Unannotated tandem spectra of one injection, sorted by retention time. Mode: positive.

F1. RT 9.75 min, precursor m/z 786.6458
- >40%: 264.2689
- 10-40%: 124.0886	184.0739	252.2695	265.2695	282.2758	588.5666
- <10%: 125.0890	164.0047	250.2462	342.3322	590.5823	606.5902	645.4821

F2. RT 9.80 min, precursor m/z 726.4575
- >40%: 685.4347	686.4379
- 10-40%: 687.4428

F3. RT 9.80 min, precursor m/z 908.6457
- >40%: 840.6566	841.6608
- 10-40%: 842.6713
- <10%: 226.9535	247.1694	249.1514	685.4271	838.6212	840.4833	841.5023	843.6665

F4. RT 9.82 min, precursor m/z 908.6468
- >40%: 840.6582	841.6622
- 10-40%: 226.9591	685.4506	840.5257	841.5622	842.6830
- <10%: 158.9631	175.9571	216.8774	243.1264	247.1600	839.6676	840.4018

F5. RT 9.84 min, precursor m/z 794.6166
- >40%: 794.6136
- 10-40%: 158.9688	226.9515	588.5154	792.5971	792.6486
- <10%: 130.1680	164.0074	264.2713	607.3752	649.5175	650.5188	663.4669	792.2133

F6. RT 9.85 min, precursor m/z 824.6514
- >40%: 824.6568
- 10-40%: 685.4431	686.4332	822.6263
- <10%: 158.9695	216.9223	226.9524	282.2862	588.5424	686.3410	687.4467	820.5652	820.6339	822.5853

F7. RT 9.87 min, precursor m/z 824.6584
- >40%: 824.6605
- 10-40%: 588.5254	685.4452
- <10%: 158.9669	226.9572	264.2769	355.0498	357.0636	589.5299	686.4498	687.4515	821.6097	822.6488	823.1512

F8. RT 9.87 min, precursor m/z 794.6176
- >40%: 158.9649	792.6293	794.6182
- 10-40%: 226.9533	588.5176	589.5385
- <10%: 120.9698	175.0386	184.0715	264.2818	608.3881	650.5478	791.5474	792.4822

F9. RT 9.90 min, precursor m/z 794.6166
- >40%: 792.6290	794.6160
- 10-40%: 158.9693	164.0123	226.9535
- <10%: 95.0916	120.9692	184.0773	264.2737	588.5074	650.4479	650.5359	747.4915	792.5203

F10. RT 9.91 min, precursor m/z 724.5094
- >40%: 685.4344
- 10-40%: 588.5359	686.4418
- <10%: 589.5246	589.5479	685.2926	687.4272

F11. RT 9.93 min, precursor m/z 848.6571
- >40%: 848.6574
- <10%: 184.0760	192.0060	226.9522	355.0507	578.9651	597.4760	778.5663	778.6202	792.6572	794.6232	846.1700	846.5940	846.6720

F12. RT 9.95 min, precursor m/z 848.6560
- >40%: 848.6610
- <10%: 132.9879	184.0711	187.0021	209.1925	226.9661	530.4548	781.5541	794.6102	845.1066

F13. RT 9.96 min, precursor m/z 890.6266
- >40%: 822.6445	823.6445
- 10-40%: 824.6514
- <10%: 822.4661	825.6704

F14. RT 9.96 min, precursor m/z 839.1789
- >40%: 839.1785
- 10-40%: 299.0512	355.0686	356.0703
- <10%: 223.0633	225.0472	226.9547	357.0754	359.0253	373.0951	374.1007	375.0698	431.0898	835.6448

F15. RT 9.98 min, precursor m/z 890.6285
- >40%: 822.6424	823.6432
- 10-40%: 824.6533

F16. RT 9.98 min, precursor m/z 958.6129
- >40%: 822.6458	823.6430
- 10-40%: 824.6515
- <10%: 825.6516

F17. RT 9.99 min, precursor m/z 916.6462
- >40%: 848.6602
- 10-40%: 849.6567	850.6616
- <10%: 848.4996	849.4723	851.6794	870.6361

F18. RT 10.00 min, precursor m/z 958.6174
- >40%: 822.6439	823.6489
- 10-40%: 822.5074	824.6490
- <10%: 823.4830

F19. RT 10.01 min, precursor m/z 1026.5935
- >40%: 822.6452	823.6502
- 10-40%: 824.6468
- <10%: 158.9641	823.5565	825.6624	844.6154	845.6220	846.6238

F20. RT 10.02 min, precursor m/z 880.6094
- >40%: 822.6475	823.6505
- 10-40%: 824.6689	825.6339
- <10%: 809.5068	810.6371	812.5241	822.4235	823.5230

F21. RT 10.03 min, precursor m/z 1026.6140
- >40%: 822.6458	823.6578
- 10-40%: 822.4890	824.6573	844.6145
- <10%: 825.6479	844.5537	845.5676	845.6627

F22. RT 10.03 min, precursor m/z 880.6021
- >40%: 822.6500	823.6459
- 10-40%: 824.6634
- <10%: 822.3467

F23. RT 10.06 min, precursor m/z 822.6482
- >40%: 822.6488
- <10%: 660.5955

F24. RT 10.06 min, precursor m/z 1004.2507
- >40%: 1004.2563
- 10-40%: 355.0685
- <10%: 223.0692	299.0704	356.0724	357.0729	358.0568	358.0715	359.0293	360.0288	361.0327	371.1106	373.0896	429.0837

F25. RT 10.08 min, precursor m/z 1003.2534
- >40%: 1003.2532
- 10-40%: 299.0631	355.0689	356.0729
- <10%: 300.0637	357.0736	359.0318	360.0261	371.1000	372.1043	373.0759	373.1038	429.0911	430.0830

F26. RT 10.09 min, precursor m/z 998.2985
- >40%: 299.0652	355.0699	359.0295	371.0984
- 10-40%: 223.0671	285.0075	356.0718	357.0638	360.0328	372.1058	373.0901	429.0883	430.0924	445.1284

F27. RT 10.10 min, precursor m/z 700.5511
- >40%: 632.5576	633.5674
- 10-40%: 634.5444	634.5812
- <10%: 632.4020	633.4601	635.5382	635.5835

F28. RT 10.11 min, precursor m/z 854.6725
- >40%: 854.6719
- 10-40%: 850.6660
- <10%: 632.5666	720.5038	720.5939	788.5224	851.6431	852.6194

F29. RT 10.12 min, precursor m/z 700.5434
- >40%: 632.5602	633.5642
- 10-40%: 634.5719
- <10%: 222.9776	344.2540	629.5056	633.3922	633.4620	634.4742	635.5712	654.5449

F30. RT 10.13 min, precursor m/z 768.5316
- >40%: 632.5551	633.5674
- 10-40%: 164.0115	634.5687
- <10%: 354.1968	603.5467	627.5452	632.4438	634.4595	764.6272

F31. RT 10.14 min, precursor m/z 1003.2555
- >40%: 1003.2530
- 10-40%: 167.0578	299.0658	355.0724	356.0753	359.0288	360.0346	371.1049	373.0976	374.0842
- <10%: 301.0647	356.0507	357.0837	429.0887

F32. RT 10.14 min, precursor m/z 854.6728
- >40%: 854.6670
- <10%: 175.9593	200.9593	721.6171	850.6789	851.6669	852.6190

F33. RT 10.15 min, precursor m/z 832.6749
- >40%: 832.6647
- <10%: 146.9541	146.9795	158.9544	169.0686	184.0730	226.9509	264.2690	282.2628	634.5747	653.6409	670.6319	671.5917	762.4710

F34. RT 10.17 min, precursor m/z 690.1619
- >40%: 690.1613
- 10-40%: 167.0604	225.0469	227.0417	239.0966	299.0645	357.0705	359.0298	360.0291	361.0288	362.0258	432.0822	686.4359
- <10%: 431.0774

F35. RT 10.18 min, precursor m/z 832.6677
- >40%: 832.6706
- <10%: 158.9661	184.0717	226.9562	264.2664	282.2752	295.1405	632.5242	632.5630	646.4907	653.5892	670.6296	763.4410	830.5804

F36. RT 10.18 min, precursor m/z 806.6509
- >40%: 806.6454
- 10-40%: 184.0734	264.2685
- <10%: 146.9841	252.2743	264.2325	265.2776	282.2686	599.5330	621.4618	667.5472	668.4988	745.4637	804.5939

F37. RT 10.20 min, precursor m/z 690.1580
- >40%: 690.1641
- 10-40%: 167.0556	225.0451	227.0466	239.0914	241.0930	358.0769	359.0316	360.0356	361.0299	362.0184	363.0281	431.0858	686.4421

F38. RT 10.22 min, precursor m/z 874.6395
- >40%: 806.6459	807.6541
- 10-40%: 158.9612	226.9557	807.5620	808.4919	808.6083	809.4763	809.6075
- <10%: 542.1125	621.4731	622.4965	805.5391

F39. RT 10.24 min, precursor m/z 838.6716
- >40%: 838.6790
- 10-40%: 158.9649	226.9624	362.9389	836.6657
- <10%: 184.0785	216.9386	223.0592	312.0908	568.9555	834.6391	835.6863

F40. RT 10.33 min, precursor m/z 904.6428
- >40%: 836.6564	837.6616
- 10-40%: 838.6577
- <10%: 164.9308	226.9534	836.4568	837.4968	839.6766	858.6365	859.6551

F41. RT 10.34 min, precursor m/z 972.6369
- >40%: 836.6605	837.6561
- 10-40%: 226.9478	838.6574
- <10%: 243.9364	362.9284	822.6623	836.5512	837.4711	837.5253	839.6578

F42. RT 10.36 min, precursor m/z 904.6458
- >40%: 836.6577	837.6627
- 10-40%: 838.6741
- <10%: 226.9484	836.5118	837.5140	839.6757

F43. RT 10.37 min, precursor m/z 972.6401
- >40%: 836.6551	837.6699
- 10-40%: 838.6634
- <10%: 226.9523	836.4113	836.4833	839.6334	840.6563

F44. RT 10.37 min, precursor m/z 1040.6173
- >40%: 836.6540	837.6547
- 10-40%: 226.9574	838.6587	858.6122	859.6432
- <10%: 355.0664	362.9151	823.6621	836.4705	836.5245	837.5764	839.6628	860.6501

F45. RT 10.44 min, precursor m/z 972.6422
- >40%: 836.6583	837.6647
- 10-40%: 838.6785
- <10%: 837.4766	838.6052

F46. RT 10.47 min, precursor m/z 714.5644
- >40%: 646.5756
- 10-40%: 643.5315	646.4799	647.5836	648.5997
- <10%: 142.9406	158.9657	412.3060	577.2468	577.4896	644.5463	645.4874	649.5433	697.6109

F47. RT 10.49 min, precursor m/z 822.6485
- >40%: 822.6466
- <10%: 158.9664	226.9314	226.9594	264.2691	288.0082	484.3300	535.9688	549.5060	685.4421	820.6210	820.6760

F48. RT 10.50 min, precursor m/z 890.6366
- >40%: 822.6476	823.6459
- 10-40%: 158.9615	822.5331	823.5191	824.6722	836.6586
- <10%: 165.0124	226.9587	295.1900	299.0714	754.5533	824.5383	825.6656

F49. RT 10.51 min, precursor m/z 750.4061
- >40%: 709.3785	710.3942	711.3776
- 10-40%: 712.3871	750.4080
- <10%: 184.0759	616.5607	679.5895	680.6263	693.3467	709.2476	711.2388	712.3116

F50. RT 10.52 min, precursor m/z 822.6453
- >40%: 822.6418
- <10%: 158.9564	175.9519	218.9211	225.0747	226.9530	362.9109	372.8944	398.9837	427.1449	522.5402	754.5515	820.5417	820.6649

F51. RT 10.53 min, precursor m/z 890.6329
- >40%: 822.6530	823.6507
- 10-40%: 820.6661	822.5588	824.6367	824.6732	836.6611
- <10%: 226.9196	226.9411	243.9388	822.5005	823.5500	824.5497	825.6552

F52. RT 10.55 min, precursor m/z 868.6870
- >40%: 868.6857
- <10%: 158.9625	164.9899	226.9532	326.9909	430.9179	526.1567	621.4872

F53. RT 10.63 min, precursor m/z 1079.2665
- >40%: 1077.2802	1079.2750
- 10-40%: 226.9528	355.0720	356.0716	373.0956	430.0848	1077.1093
- <10%: 167.0610	223.0716	358.0635	359.0278	373.0583	1077.0372

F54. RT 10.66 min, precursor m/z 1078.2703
- >40%: 355.0707	1078.2706
- 10-40%: 223.0655	299.0655	356.0715	357.0665	359.0287	371.1039	373.0981	431.0783
- <10%: 361.0272	372.0985	430.0900	447.1205

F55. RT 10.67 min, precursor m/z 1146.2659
- >40%: 541.1208	542.1140
- 10-40%: 226.9501	467.0990	543.1175	581.1168	582.1064	615.1434	616.1374	655.1386	1077.2714	1078.2717	1079.2673	1080.2587

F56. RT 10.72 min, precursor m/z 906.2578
- >40%: 225.0422	239.0957	299.0588	355.0640	359.0245	429.0829	836.6636	837.6539
- 10-40%: 167.0573	226.9472	356.0677	357.0699	360.0242	430.0872

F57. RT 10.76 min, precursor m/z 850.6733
- >40%: 850.6708
- <10%: 107.9768	158.9633	184.0674	226.9557	282.2722	285.0685	311.0128	645.5454	721.4692	848.6624

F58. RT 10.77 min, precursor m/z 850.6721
- >40%: 850.6709
- <10%: 146.9849	158.9639	159.0076	162.0560	178.9995	226.9446	243.9304	575.4902	645.0186	665.4773	672.5494	848.6635

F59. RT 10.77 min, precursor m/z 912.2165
- >40%: 912.2147
- 10-40%: 167.0576	225.0397	239.0904	241.0876	299.0566	300.0619	355.0634	356.0690	357.0665	359.0292	361.0213	429.0864	431.0906

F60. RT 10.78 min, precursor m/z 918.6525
- >40%: 850.6779	851.6790
- 10-40%: 226.9528	852.6759	853.6853	915.2067	916.2025
- <10%: 849.6890	850.5059	851.5139	914.1646	914.2088	915.1531	916.1414

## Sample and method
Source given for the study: animalia
Acquired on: maXis
Preparation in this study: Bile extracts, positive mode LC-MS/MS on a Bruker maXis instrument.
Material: bile
Method: positive mode LC-MS/MS, maXis
Dataset: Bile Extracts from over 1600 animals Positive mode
